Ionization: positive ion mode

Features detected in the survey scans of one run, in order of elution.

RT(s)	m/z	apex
77	495.017	2.2e1
77	366.108	1.4e1
77	143.026	5.1e0
77	150.065	1.1e1
77	475.186	7.1e0
78	261.048	1.5e1
78	440.030	7.1e0
78	289.101	7.1e0
78	152.059	4.4e1
78	127.041	2.9e1
78	131.049	6.5e0
79	101.025	1.9e1
79	169.983	6.1e0
80	115.040	1.6e1
80	439.020	1.2e1
80	124.041	4.4e1
81	349.981	7.1e0
81	185.010	4.4e1
81	157.017	2.7e1
81	158.962	1.5e1
81	115.037	1.3e1
81	102.093	1.0e1
82	335.980	1.5e1
82	203.059	1.2e1
82	127.045	2.0e1
82	588.082	1.2e1
82	246.988	1.2e1
83	147.078	2.1e1
83	245.942	5.1e0
83	191.027	7.1e0
84	487.054	7.1e0
84	102.059	1.2e1
85	104.054	3.3e1
85	269.973	2.0e1
85	275.998	1.7e1
85	151.075	8.1e0
86	435.962	1.6e1
86	152.063	1.5e1
86	314.969	1.1e1
86	102.097	7.1e0
87	114.973	7.1e0
87	263.023	2.2e1
87	137.052	6.6e0
88	134.043	2.0e1
88	382.095	2.0e1
88	118.087	1.4e1
89	261.059	2.5e1
89	244.995	1.7e1
89	158.957	1.6e1
89	447.980	6.1e0
89	405.989	4.6e1
89	125.025	4.2e1
89	227.019	4.0e1
89	222.063	3.0e1
89	133.063	1.2e1
90	462.984	3.5e1
90	348.959	7.1e0
90	277.036	4.5e1
90	148.063	4.1e1
90	189.040	1.8e1
90	336.947	8.9e0
91	391.979	2.5e1
91	230.994	4.5e1
91	157.014	4.2e1
91	589.069	3.9e1
91	147.032	3.2e1
91	442.985	1.9e1
91	263.014	1.4e1
92	111.009	4.6e1
92	568.146	2.8e1
92	201.956	2.5e1
92	102.055	6.1e0
93	106.053	8.8e0
93	229.158	3.5e1
93	127.042	1.9e1
93	365.111	1.8e1
94	175.116	1.2e1
94	397.056	1.2e1
94	158.008	5.5e0
94	104.110	1.9e1
94	115.037	1.0e1
94	186.960	9.1e0
95	102.093	1.1e1
95	245.002	6.1e0
96	128.953	2.1e1
96	145.050	8.1e0
96	205.958	7.1e0
97	228.971	3.7e1
97	135.949	8.1e0
97	101.024	6.1e0
97	187.112	6.1e0
97	174.974	4.1e0
98	230.971	6.1e0
98	241.884	5.1e0
99	228.966	4.1e1
99	123.048	8.1e0
99	184.065	6.1e0
99	588.081	8.1e0
100	589.081	9.0e0
100	107.951	3.0e0
101	247.980	4.1e0
101	294.026	3.0e0
101	142.993	3.0e0
101	382.084	1.3e1
101	643.154	8.2e0
101	187.941	7.1e0
101	483.996	4.1e0
102	112.959	6.1e0
102	171.025	4.1e0
102	233.988	4.1e0
102	166.085	3.0e0
102	128.039	5.1e0
103	165.060	2.9e1
104	129.018	9.1e0
104	292.020	5.1e0
104	101.966	5.1e0
104	249.041	3.0e0
105	123.050	6.1e0
106	161.046	4.1e0
106	143.959	1.9e1
106	185.949	5.3e0
107	348.075	3.0e1
108	128.953	3.1e1
108	568.142	8.1e0
108	135.946	7.1e0
108	187.949	4.1e0
108	348.535	8.1e0
108	102.130	4.1e0
109	696.087	3.6e1
109	114.974	8.1e0
109	154.999	4.1e0
109	330.060	1.8e1
109	278.573	1.5e1
111	189.032	7.1e0
112	189.957	4.4e1
112	219.133	1.8e1
112	148.055	1.7e1
112	116.068	4.1e0
113	119.048	3.8e1
113	298.573	2.8e1
113	667.078	2.0e1
113	275.559	1.9e1
113	272.976	1.3e1
113	292.984	1.2e1
113	213.981	3.4e1
114	379.047	1.8e1
114	199.942	1.0e1
115	170.049	2.8e1
115	189.131	2.1e1
116	141.960	4.5e1
116	152.054	1.0e1
116	111.022	9.0e0
117	133.107	3.6e1
117	306.151	1.1e1
117	117.940	5.5e0
118	121.067	2.2e1
119	137.069	3.1e1
119	128.955	2.9e1
119	241.159	2.8e1
119	130.052	8.6e0
120	186.960	2.0e1
120	318.159	9.1e0
120	175.118	7.6e0
120	143.959	1.8e1
121	233.151	2.1e1
121	171.113	7.1e0
121	157.996	5.6e0
121	101.021	5.1e0
121	148.066	5.1e0
122	127.036	8.9e0
122	221.069	7.1e0
122	370.196	1.1e1
122	115.962	8.5e0
123	137.042	8.2e0
123	276.155	4.1e0
125	175.057	5.1e0
125	464.234	4.1e0
125	239.104	2.5e1
125	186.967	2.3e1
125	114.969	1.4e1
125	143.120	8.1e0
126	102.093	9.1e0
127	217.956	4.1e0
127	171.030	2.4e1
128	334.165	4.5e1
128	389.200	4.1e0
128	127.042	5.1e0
129	422.113	2.6e1
129	396.031	7.7e0
129	234.002	5.8e0
129	360.189	5.1e0
129	203.139	2.8e1
129	130.010	4.1e0
130	132.102	1.6e1
130	381.082	7.1e0
130	130.052	6.0e0
130	403.231	4.1e0
130	152.049	6.0e0
130	129.111	3.0e0
130	287.968	3.0e0
